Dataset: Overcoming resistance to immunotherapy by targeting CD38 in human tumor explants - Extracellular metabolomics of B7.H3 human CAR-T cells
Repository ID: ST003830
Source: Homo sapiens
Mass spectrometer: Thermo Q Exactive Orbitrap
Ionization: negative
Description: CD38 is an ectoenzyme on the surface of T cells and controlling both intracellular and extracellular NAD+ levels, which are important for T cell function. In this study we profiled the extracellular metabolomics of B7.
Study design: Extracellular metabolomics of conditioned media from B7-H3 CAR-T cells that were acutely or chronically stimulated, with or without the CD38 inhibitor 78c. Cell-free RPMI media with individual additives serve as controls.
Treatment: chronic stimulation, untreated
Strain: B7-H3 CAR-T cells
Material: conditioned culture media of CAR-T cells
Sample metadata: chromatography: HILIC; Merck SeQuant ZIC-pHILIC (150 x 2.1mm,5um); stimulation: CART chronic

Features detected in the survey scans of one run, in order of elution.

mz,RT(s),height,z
200.067,495,5.5e5,-
173.081,495,3.9e5,-
370.061,495,3.2e5,-
258.920,495,2.3e5,-
454.120,497,7.5e5,-
462.105,497,4.3e5,-
433.079,497,2.3e5,-
394.061,497,2.3e5,-
272.077,497,2.1e5,-
369.120,498,1.7e6,-
129.019,498,1.6e6,-
345.026,498,6.5e5,1
368.124,498,5.6e5,-
166.034,498,2.6e5,-
334.057,498,2.6e5,-
100.040,498,2.5e5,-
163.017,498,2.3e5,-
434.110,498,2.1e5,-
245.114,499,1.1e6,1
78.919,499,1.0e6,-
114.030,499,5.2e5,-
363.073,499,3.9e5,-
260.980,500,9.3e5,-
495.115,500,7.9e5,1
350.090,500,5.4e5,-
165.019,500,3.9e5,-
494.118,500,3.3e5,-
353.036,500,3.0e5,-
346.117,500,2.8e5,-
380.088,500,2.7e5,-
372.012,500,2.5e5,-
451.126,500,2.5e5,-
219.027,500,2.2e5,-
370.140,501,9.4e5,-
345.103,501,5.6e5,-
181.063,501,3.8e5,-
179.018,501,3.4e5,-
370.014,501,3.4e5,-
252.883,501,3.3e5,-
254.881,501,2.8e5,-
309.099,501,2.4e5,-
396.095,501,2.0e5,-
270.945,502,1.4e6,-
381.084,502,8.6e5,1
363.022,502,7.8e5,-
163.061,502,6.2e5,-
343.051,502,3.5e5,-
580.258,502,3.5e5,-
365.083,502,3.0e5,-
97.004,502,2.9e5,-
369.084,502,2.6e5,-
282.975,502,2.5e5,-
437.074,502,2.4e5,-
80.965,502,2.4e5,-
366.969,502,2.4e5,-
373.069,502,2.2e5,-
288.992,502,2.2e5,-
272.943,504,1.3e6,1
100.985,504,1.2e6,-
258.982,504,8.9e5,-
207.068,504,8.1e5,-
121.051,504,7.8e5,-
227.114,504,7.1e5,-
109.040,504,4.0e5,-
171.066,504,3.6e5,-
80.012,504,3.1e5,-
294.082,504,3.0e5,-
290.990,504,2.6e5,-
364.971,504,2.3e5,-
380.100,504,2.0e5,-
212.056,505,1.5e6,-
331.053,505,9.0e5,-
284.048,505,8.9e5,-
142.917,505,6.3e5,-
226.938,505,5.9e5,-
140.919,505,5.8e5,-
260.943,505,5.7e5,-
258.945,505,5.7e5,-
128.983,505,3.5e5,-
239.030,505,3.5e5,-
195.051,505,3.1e5,-
246.946,505,2.2e5,-
134.017,505,2.1e5,-
457.063,505,2.0e5,-
206.071,505,2.0e5,-
354.108,506,2.1e6,-
165.029,506,1.3e6,-
178.815,506,8.3e5,-
224.940,506,5.9e5,-
176.817,506,5.7e5,-
333.069,506,4.0e5,-
224.762,506,3.5e5,-
304.680,506,3.5e5,-
180.813,506,3.1e5,-
302.682,506,3.1e5,-
249.042,506,2.2e5,-
122.072,506,2.2e5,-
195.810,507,2.1e6,-
246.964,507,4.1e5,-
134.894,508,2.0e6,-
135.023,508,1.3e6,-
317.108,508,5.3e5,-
157.011,508,4.0e5,-
149.045,508,3.8e5,-
371.028,508,3.3e5,-
429.068,508,2.6e5,-
269.013,509,2.0e6,-
216.954,509,1.8e6,-
214.956,509,1.6e6,-
199.805,509,1.2e6,-
321.044,509,1.1e6,-
172.072,509,5.2e5,-
334.991,509,5.0e5,-
191.036,509,4.0e5,-
343.033,509,3.8e5,-
163.080,509,2.7e5,-
135.894,509,2.2e5,-
75.009,510,1.9e6,-
192.988,510,1.3e6,-
351.054,510,1.2e6,1
313.022,510,1.1e6,-
238.007,510,1.0e6,-
244.948,510,6.0e5,-
222.999,510,5.1e5,-
268.017,510,4.9e5,-
242.950,510,4.9e5,-
244.966,510,4.8e5,-
201.802,510,4.2e5,-
194.996,510,4.0e5,-
301.077,510,3.8e5,-
101.004,510,3.1e5,-
299.061,512,2.4e6,-
329.072,512,2.4e6,-
349.038,512,1.9e6,1
271.066,512,1.7e6,-
163.030,512,8.9e5,-
136.891,512,7.7e5,-
218.051,512,7.0e5,-
161.026,512,6.9e5,-
245.125,512,5.2e5,-
266.001,512,4.4e5,-
266.930,512,3.0e5,-
163.039,512,2.9e5,-
135.025,513,1.8e6,-
341.018,513,1.4e6,-
340.077,513,1.3e6,-
117.019,513,1.1e6,-
369.013,513,8.3e5,-
222.980,513,5.2e5,-
304.048,513,4.9e5,-
135.072,513,4.5e5,-
135.012,513,4.4e5,-
298.020,513,3.4e5,-
220.048,513,3.0e5,-
277.037,514,2.0e6,1
293.068,514,1.9e6,-
266.998,514,1.7e6,-
220.983,514,1.1e6,-
233.047,514,1.1e6,-
305.032,514,1.1e6,-
386.089,514,1.1e6,-
203.036,514,1.0e6,-
247.026,514,7.5e5,-
134.988,514,6.6e5,-
355.051,514,6.3e5,-
391.068,514,6.0e5,-
317.031,514,5.4e5,-
345.027,514,4.9e5,-
264.932,514,4.8e5,-
276.040,514,4.6e5,-
325.058,514,4.6e5,-
76.763,514,4.1e5,-
362.041,514,3.8e5,-
413.037,514,3.3e5,-
164.984,514,3.2e5,-
448.078,514,3.0e5,-
231.031,514,2.8e5,-
322.046,514,2.6e5,-
363.037,515,1.7e6,-
315.093,515,1.4e6,-
449.074,515,1.1e6,-
383.026,515,9.2e5,-
477.068,515,8.1e5,-
467.101,515,6.6e5,-
189.021,515,6.3e5,-
411.020,515,5.5e5,-
343.051,515,5.2e5,-
292.072,515,5.0e5,-
441.032,515,4.1e5,-
208.985,515,3.3e5,-
333.026,515,3.3e5,-
203.019,515,2.9e5,-
189.040,516,2.2e6,-
369.120,516,2.2e6,-
259.045,516,1.8e6,-
343.088,516,1.8e6,-
495.096,516,1.5e6,-
245.043,516,1.4e6,-
493.100,516,1.3e6,-
447.061,516,1.2e6,-
228.993,516,1.2e6,-
185.009,516,9.1e5,-
164.836,516,7.5e5,-
455.047,516,7.3e5,-
138.875,516,6.9e5,-
263.040,516,5.1e5,-
134.865,516,5.1e5,-
368.124,516,4.6e5,-
245.030,516,4.0e5,-
531.136,516,3.9e5,-
331.066,516,3.8e5,-
199.024,516,2.8e5,-
262.056,517,1.5e6,-
279.072,517,1.1e6,-
539.122,517,7.6e5,-
136.877,517,7.2e5,-
162.040,517,6.9e5,-
449.029,517,6.1e5,-
344.976,517,4.4e5,-
364.953,517,3.9e5,-
150.886,517,3.7e5,-
407.099,517,2.3e5,-
282.033,518,1.6e6,-
361.006,518,1.5e6,-
471.078,518,1.5e6,-
507.055,518,1.2e6,-
470.082,518,7.3e5,-
245.077,518,6.2e5,-
447.030,518,5.8e5,-
108.902,518,5.7e5,-
506.058,518,5.7e5,-
216.050,518,5.6e5,-
509.053,518,4.5e5,-
402.085,518,3.6e5,-
130.889,520,1.3e6,-
203.103,520,8.3e5,-
132.886,520,5.4e5,-
292.103,520,4.8e5,-
198.954,520,2.8e5,-
326.064,521,1.2e6,-
128.892,521,1.1e6,-
309.045,521,1.0e6,-
284.124,521,4.0e5,-
98.024,521,3.4e5,-
112.987,521,2.8e5,-
257.030,521,2.7e5,-
145.032,522,4.4e5,-
230.012,522,3.0e5,-
145.061,523,7.3e5,-
288.908,523,4.1e5,-
291.091,523,3.9e5,-
158.993,523,2.1e5,-
186.040,523,2.0e5,-
291.035,524,1.5e6,-
222.991,524,1.1e6,-
228.064,524,8.8e5,-
196.985,525,2.2e6,-
129.055,525,1.4e6,-
332.067,525,1.2e6,-
217.018,525,1.1e6,-
246.057,525,7.8e5,-
164.839,525,6.5e5,-
214.012,525,5.6e5,-
249.061,525,3.2e5,-
142.998,527,2.3e6,-
285.025,527,8.6e5,-
198.982,527,7.8e5,-
232.924,527,7.8e5,-
234.061,527,7.7e5,-
162.842,527,7.3e5,-
286.911,527,6.3e5,-
210.931,527,6.0e5,-
208.934,528,2.4e6,-
130.062,528,7.5e5,-
233.043,528,7.4e5,-
110.899,528,3.6e5,-
112.999,529,1.8e6,-
145.022,529,1.0e6,-
567.118,529,7.1e5,-
360.010,529,6.3e5,-
178.975,529,6.0e5,-
132.868,529,4.8e5,-
295.006,529,4.7e5,-
144.994,529,4.5e5,-
140.976,529,3.4e5,-
91.740,529,3.3e5,-
214.950,530,1.5e6,-
192.066,530,1.3e6,-
275.053,530,1.2e6,-
187.024,530,1.2e6,-
241.029,530,1.0e6,-
534.217,530,8.8e5,3
125.001,530,6.8e5,-
383.047,530,6.1e5,-
217.118,530,5.1e5,-
144.066,530,5.0e5,-
130.957,530,4.5e5,-
158.082,531,1.7e6,-
212.020,531,1.6e6,-
88.004,531,1.5e6,-
123.061,531,1.1e6,-
391.032,531,8.3e5,-
242.051,531,8.2e5,-
166.009,531,7.7e5,-
857.852,531,5.4e5,-
217.114,531,5.2e5,-
137.035,531,5.0e5,-
156.030,531,4.3e5,-
88.040,532,1.9e6,-
801.834,532,1.8e6,2
323.062,532,1.8e6,-
231.051,532,1.6e6,-
291.071,532,1.5e6,-
199.019,532,1.3e6,-
280.049,532,1.1e6,-
201.017,532,9.5e5,-
178.051,532,9.2e5,-
237.124,532,9.0e5,-
160.025,532,6.9e5,-
170.045,532,6.8e5,-
243.026,532,6.8e5,-
162.070,532,6.3e5,-
208.985,532,6.2e5,-
74.025,532,6.0e5,-
183.006,532,5.4e5,-
275.040,532,4.8e5,-
138.019,532,4.4e5,-
153.030,532,4.1e5,-
287.057,532,4.1e5,-
158.045,532,3.1e5,-
403.081,533,1.9e6,1
164.012,533,1.7e6,-
231.062,533,1.3e6,-
160.842,533,1.3e6,-
84.009,533,1.1e6,-
201.040,533,1.1e6,-
116.035,533,1.1e6,-
237.061,533,9.9e5,-
214.049,533,9.5e5,-
72.943,533,9.4e5,-
554.158,533,8.7e5,-
110.072,533,8.0e5,-
190.039,533,7.8e5,-
114.019,533,7.6e5,-
134.894,533,7.5e5,-
496.146,533,7.5e5,-
168.024,533,7.4e5,-
112.015,533,6.8e5,-
146.045,533,5.5e5,-
559.131,533,5.2e5,-
145.050,533,4.8e5,-
206.030,533,4.3e5,-
187.042,533,4.1e5,-
154.998,533,3.8e5,-
439.148,535,2.4e6,-
174.045,535,1.9e6,-
214.947,535,1.8e6,-
228.993,535,1.7e6,-
305.051,535,1.6e6,-
129.055,535,1.5e6,-
155.059,535,1.4e6,-
334.125,535,1.3e6,-
84.951,535,9.6e5,-
306.100,535,8.3e5,-
166.038,535,8.2e5,-
159.030,535,7.2e5,-
176.056,535,7.0e5,-
102.019,535,7.0e5,-
316.026,535,6.8e5,-
263.096,535,6.4e5,-
155.011,535,6.0e5,-
216.944,535,6.0e5,-
151.026,535,5.9e5,-
192.035,535,5.0e5,-
137.024,535,4.5e5,-
188.020,535,3.7e5,-
166.027,536,2.1e6,-
75.009,536,1.6e6,-
294.082,536,1.4e6,-
111.008,536,1.3e6,-
391.088,536,1.2e6,-
194.049,536,1.1e6,-
176.042,536,9.9e5,-
362.089,536,9.4e5,-
215.069,536,8.7e5,-
162.077,537,9.3e5,-
292.084,537,7.0e5,-
298.114,537,5.5e5,-
159.066,537,5.2e5,-
384.103,537,2.9e5,-
142.051,538,1.2e6,-
84.009,538,1.2e6,-
366.072,538,6.8e5,-
256.095,538,4.9e5,-
172.061,538,4.2e5,-
345.104,539,1.3e6,-
195.810,539,1.2e6,-
171.006,539,1.1e6,-
179.019,539,1.1e6,-
199.804,539,8.9e5,-
